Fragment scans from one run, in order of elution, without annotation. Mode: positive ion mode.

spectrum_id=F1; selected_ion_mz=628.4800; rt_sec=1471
mz|Intensity %
415.3555|2
498.5074|3
515.7629|5
516.5280|100
517.1760|3
546.5174|2
568.4991|2
610.6561|11
611.6320|10
613.6839|1
//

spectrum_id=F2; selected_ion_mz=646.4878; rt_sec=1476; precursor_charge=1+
mz|Intensity %
363.3576|1
422.4730|11
475.5486|9
487.5203|1
492.5627|5
517.6249|1
518.6077|2
533.7283|3
534.6024|100
541.6309|9
574.6436|3
599.6914|16
631.6670|17
//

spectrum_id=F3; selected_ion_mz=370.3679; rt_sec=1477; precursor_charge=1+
mz|Intensity %
95.0854|6
97.1013|4
99.0801|9
109.1011|4
116.9678|5
123.1168|4
127.1118|19
155.1430|21
183.1742|13
195.0358|23
211.2059|6
239.2349|3
282.3151|4
310.3100|45
324.3259|35
342.3370|7
352.3564|100
370.3724|93
//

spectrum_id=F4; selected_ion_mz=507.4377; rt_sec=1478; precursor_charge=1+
mz|Intensity %
283.3058|29
395.4281|100
396.2380|3
447.4526|4
448.4495|3
489.5629|3
//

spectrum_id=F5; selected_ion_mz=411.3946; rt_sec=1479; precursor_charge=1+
mz|Intensity %
189.1951|3
217.1433|3
221.1753|5
283.3002|5
293.3327|3
298.3367|5
299.3649|7
309.3803|5
323.3857|3
327.3383|3
337.3385|7
352.3712|4
353.3451|3
355.3478|48
365.4495|9
369.3212|5
393.4580|100
394.4817|13
//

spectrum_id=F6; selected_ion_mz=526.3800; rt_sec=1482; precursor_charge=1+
mz|Intensity %
184.1103|19
185.1189|7
186.1355|4
387.4787|1
470.4372|2
506.5707|3
507.5550|57
508.5533|100
509.5370|6
//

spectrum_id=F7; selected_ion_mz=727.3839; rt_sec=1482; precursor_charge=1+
mz|Intensity %
116.1069|9
126.0564|7
137.0780|7
140.1444|12
146.9819|10
184.0735|19
227.1987|18
369.1819|47
370.1865|14
377.2686|7
442.2314|7
514.0453|9
543.4928|8
557.2092|22
606.5472|8
613.2676|78
667.4891|8
669.3300|100
//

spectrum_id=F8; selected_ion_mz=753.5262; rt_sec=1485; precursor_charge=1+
mz|Intensity %
277.2955|13
366.3581|12
376.4030|10
426.4440|5
449.4911|11
450.4403|95
451.2564|3
467.4707|14
533.5433|3
550.6066|7
551.5644|50
568.5672|12
634.7174|4
651.7139|29
652.6580|45
669.6968|4
735.7206|100
736.7844|3
//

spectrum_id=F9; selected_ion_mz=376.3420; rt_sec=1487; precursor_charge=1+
mz|Intensity %
83.0952|8
97.1133|3
113.0896|35
131.1335|100
135.1744|1
207.2400|1
209.0777|1
274.1811|1
300.8508|1
316.3931|2
319.7676|3
329.0139|1
330.7285|4
341.3890|2
348.3955|2
358.4370|23
//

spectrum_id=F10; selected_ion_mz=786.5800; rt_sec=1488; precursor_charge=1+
mz|Intensity %
90.0628|1
117.0545|2
124.9993|2
133.0859|8
134.0894|2
177.1118|1
184.0731|100
207.9983|1
283.2626|6
309.2784|39
310.2816|45
311.2848|26
674.4966|1
//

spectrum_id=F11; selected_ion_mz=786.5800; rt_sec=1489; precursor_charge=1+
mz|Intensity %
184.0839|7
309.3562|25
310.3606|26
311.3723|12
353.4034|1
354.4339|1
441.5370|1
442.5244|2
443.4729|1
461.5030|1
601.6578|3
673.7338|1
674.7009|2
725.8807|2
768.0841|5
768.8204|47
769.7653|100
770.7961|2
//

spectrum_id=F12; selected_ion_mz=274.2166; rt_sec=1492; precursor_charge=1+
mz|Intensity %
122.0100|6
133.1089|8
135.1415|7
136.1285|6
178.1361|15
179.1890|7
189.1529|12
196.2166|7
197.1873|4
201.1825|35
203.2583|7
205.0296|5
207.7802|3
214.2416|11
238.2139|7
239.2537|23
257.1959|100
258.1072|9
//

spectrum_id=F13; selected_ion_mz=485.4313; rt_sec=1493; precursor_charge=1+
mz|Intensity %
341.3105|8
359.3275|7
363.4101|14
401.4449|6
411.4683|7
421.4077|7
422.4924|16
425.4505|14
426.4390|6
427.4191|19
428.4713|10
429.3676|25
440.5003|22
443.3812|12
453.4286|7
466.5478|17
467.5046|100
468.4869|22
//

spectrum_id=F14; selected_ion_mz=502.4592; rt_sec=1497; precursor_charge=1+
mz|Intensity %
363.4288|40
364.2749|2
380.6511|1
389.4604|9
390.4442|100
391.3780|5
417.4034|1
439.5280|2
442.3373|1
443.3998|1
445.5122|1
446.4253|3
457.4980|5
459.4112|2
483.7058|3
484.6979|12
485.5034|9
//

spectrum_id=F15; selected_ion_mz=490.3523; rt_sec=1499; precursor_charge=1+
mz|Intensity %
308.3650|2
336.4113|3
346.6657|1
347.2922|16
378.3935|10
416.4492|2
417.3485|4
430.5293|2
431.4653|1
433.3920|2
434.4749|7
445.4841|9
454.5009|1
455.5157|2
458.3795|1
472.5630|28
473.4719|100
474.5009|2
//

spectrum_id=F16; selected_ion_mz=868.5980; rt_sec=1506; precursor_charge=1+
mz|Intensity %
199.2402|3
228.1534|6
303.3613|2
431.4764|6
475.4803|3
531.5784|4
625.7113|3
644.7219|5
661.9757|3
683.8940|5
714.8051|2
755.8590|9
756.8472|22
781.9156|4
783.0737|2
783.9258|3
851.7321|100
852.5244|3
//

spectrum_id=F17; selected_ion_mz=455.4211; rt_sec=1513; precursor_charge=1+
mz|Intensity %
98.1310|1
140.1402|100
201.0929|2
213.2504|77
255.1758|2
297.2051|1
355.7073|1
356.6535|1
385.4650|2
391.6575|3
393.4362|1
395.4520|7
398.7136|2
399.4363|13
408.6601|2
437.5375|42
439.3840|7
//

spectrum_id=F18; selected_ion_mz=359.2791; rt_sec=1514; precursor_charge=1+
mz|Intensity %
116.1385|8
135.0872|13
137.0775|8
163.1473|9
189.2366|6
205.2611|11
217.2407|7
219.1371|8
233.2897|26
247.2993|19
261.3217|7
273.3197|7
275.3466|14
299.3484|11
303.1893|28
324.3945|6
341.3915|100
342.4251|11
//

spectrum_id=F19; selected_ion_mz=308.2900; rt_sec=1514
mz|Intensity %
111.0869|85
112.1359|19
152.1343|78
154.1018|18
192.1447|100
195.0144|25
233.2764|24
234.2921|47
248.3004|31
252.2902|36
273.2897|67
289.7997|43
//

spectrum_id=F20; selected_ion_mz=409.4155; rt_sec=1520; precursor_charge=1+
mz|Intensity %
109.1307|3
137.1628|2
140.1699|100
177.1763|3
179.2159|2
203.2324|2
245.2870|3
259.2779|2
283.3318|2
287.3035|21
339.3753|3
353.3646|14
363.4424|4
367.4472|3
377.4635|7
//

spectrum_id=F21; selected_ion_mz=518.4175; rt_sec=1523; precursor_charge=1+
mz|Intensity %
138.1644|6
149.0551|8
209.2594|3
290.2557|2
321.3787|29
375.3874|3
402.4522|3
406.3859|100
441.3896|5
444.4991|26
455.4934|2
458.5193|14
462.3956|2
473.4223|6
499.5891|3
500.5685|15
501.4660|13
509.9871|2
//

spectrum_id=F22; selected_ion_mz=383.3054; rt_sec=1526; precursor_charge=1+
mz|Intensity %
138.1651|8
155.1717|6
185.1858|8
197.1932|4
219.2023|4
239.2000|5
253.2563|3
257.2710|10
261.2869|8
267.3117|4
271.3286|4
285.2863|2
309.3188|13
313.3866|2
323.3942|18
327.3196|100
341.3778|6
365.4434|53
//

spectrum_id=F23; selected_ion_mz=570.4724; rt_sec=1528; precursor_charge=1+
mz|Intensity %
215.1275|91
311.2943|100
570.4725|59
//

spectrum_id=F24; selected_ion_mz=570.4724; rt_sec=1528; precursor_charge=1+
mz|Intensity %
215.2131|100
260.2806|6
312.2813|6
371.3698|3
506.7465|1
507.6056|4
509.5802|1
510.5306|2
511.6744|1
512.6583|1
524.6436|1
525.5726|3
535.5587|2
551.6017|3
552.5581|9
553.5494|9
//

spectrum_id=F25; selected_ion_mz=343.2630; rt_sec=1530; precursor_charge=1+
mz|Intensity %
85.0516|2
149.1918|1
189.1567|9
217.1784|100
217.9963|3
231.1970|2
259.2918|2
283.3430|2
285.3459|1
287.2764|65
325.3481|16
326.1675|2
//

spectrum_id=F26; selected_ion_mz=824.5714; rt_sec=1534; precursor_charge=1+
mz|Intensity %
171.1459|21
199.1735|4
227.2265|100
228.0262|3
271.3286|1
303.3019|1
359.3619|2
431.4330|4
469.4636|1
475.5230|2
487.4742|6
531.5636|2
681.7385|1
806.8837|8
807.7749|56
//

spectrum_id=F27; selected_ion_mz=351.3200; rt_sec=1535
mz|Intensity %
95.0664|4
109.1452|10
123.1163|12
137.1364|6
151.1861|9
165.2133|6
179.2081|4
191.2264|6
207.2557|6
229.2835|4
238.2793|4
239.2740|56
275.3461|5
294.3307|4
295.3393|5
315.3807|14
333.3989|100
334.3398|5
//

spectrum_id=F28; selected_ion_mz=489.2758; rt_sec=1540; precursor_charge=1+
mz|Intensity %
359.2708|7
377.4496|1
415.3631|14
417.3955|1
433.3256|100
433.9812|7
470.8221|3
471.4795|27
//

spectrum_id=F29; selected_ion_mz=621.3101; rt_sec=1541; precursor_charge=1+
mz|Intensity %
433.1541|2
565.2481|12
566.2520|2
621.3108|100
//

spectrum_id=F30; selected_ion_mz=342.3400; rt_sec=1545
mz|Intensity %
257.2473|1
267.2680|1
268.2715|4
269.2747|1
281.3013|1
282.3154|6
283.2626|2
299.3130|1
312.3258|13
324.3258|100
342.3362|40
//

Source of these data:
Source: Homo sapiens
MS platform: LTQ Orbitrap Velos
Study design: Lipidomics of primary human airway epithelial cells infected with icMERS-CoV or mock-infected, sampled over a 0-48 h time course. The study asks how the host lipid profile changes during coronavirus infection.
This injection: material: primary human airway epithelial cells; method: lipidomics LC-MS/MS positive mode, HSS T3 column, LTQ Orbitrap Velos; time: 24 h; treatment: icMERS-CoV infection
Data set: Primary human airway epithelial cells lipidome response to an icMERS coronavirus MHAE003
